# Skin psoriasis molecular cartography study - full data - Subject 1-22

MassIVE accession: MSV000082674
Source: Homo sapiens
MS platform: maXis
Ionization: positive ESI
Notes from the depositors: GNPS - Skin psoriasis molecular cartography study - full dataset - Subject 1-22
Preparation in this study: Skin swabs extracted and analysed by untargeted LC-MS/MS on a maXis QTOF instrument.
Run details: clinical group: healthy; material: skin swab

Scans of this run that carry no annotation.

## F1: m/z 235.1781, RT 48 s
86.0942=14
125.0326=13
160.0970=10
173.0766=11
186.8367=4
213.9211=7
229.9882=9
235.1792=100

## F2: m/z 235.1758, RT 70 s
86.0992=17
87.1009=8
155.1427=3
192.1801=5
192.9696=8
207.0538=6
212.9828=3
235.1787=100

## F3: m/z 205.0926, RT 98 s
98.9781=6
111.0791=6
146.0611=10
152.0744=3
157.9985=6
159.0903=7
170.0600=6
178.9334=7
188.0707=100
189.0699=14

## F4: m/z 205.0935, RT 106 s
84.9566=3
99.0459=4
114.9663=3
132.0773=3
144.0822=9
146.0595=10
159.0927=3
165.1129=3
170.0580=8
171.1119=2
186.9935=3
188.0698=100
189.0723=14
205.0935=20

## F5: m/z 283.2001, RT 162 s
98.0547=16
155.0665=29
180.1384=100
193.0933=23
248.1370=19
249.1042=6
263.1361=27
265.1319=30
265.1908=79
281.1412=22

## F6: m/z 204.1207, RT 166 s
141.0927=27
158.1165=100
159.1187=35
204.1205=35

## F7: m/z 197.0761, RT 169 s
113.0205=32
151.1044=10
174.9718=15
177.0357=18
197.0757=100

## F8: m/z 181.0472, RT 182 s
134.1011=14
141.9565=7
157.9768=4
159.9825=7
171.0685=7
177.0111=8
181.0489=100

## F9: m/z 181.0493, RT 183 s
96.9683=6
113.9657=19
125.0610=14
159.9640=9
162.1070=10
171.0701=6
177.9832=8
181.0477=100

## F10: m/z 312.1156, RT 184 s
125.0462=11
167.0717=14
181.1190=11
195.0933=13
215.0726=20
221.1056=52
222.1073=31
227.0622=11
228.0404=16
264.1439=69
278.1381=12
280.0139=16
295.1505=25
312.1193=100

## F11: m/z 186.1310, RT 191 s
84.9816=9
88.0639=10
127.0979=27
145.1012=27
146.1053=26
153.0501=24
163.1191=37
163.9396=30
167.1089=14
168.9766=11
171.0919=19
181.1232=18
186.1289=100

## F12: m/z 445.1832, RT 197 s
97.0445=29
152.0413=21
180.0698=18
248.0637=16
267.0901=17
270.1435=17
318.9863=12
329.1024=13
356.8727=14
380.9943=19
390.1591=17
404.2095=16
443.1408=19
445.1778=100
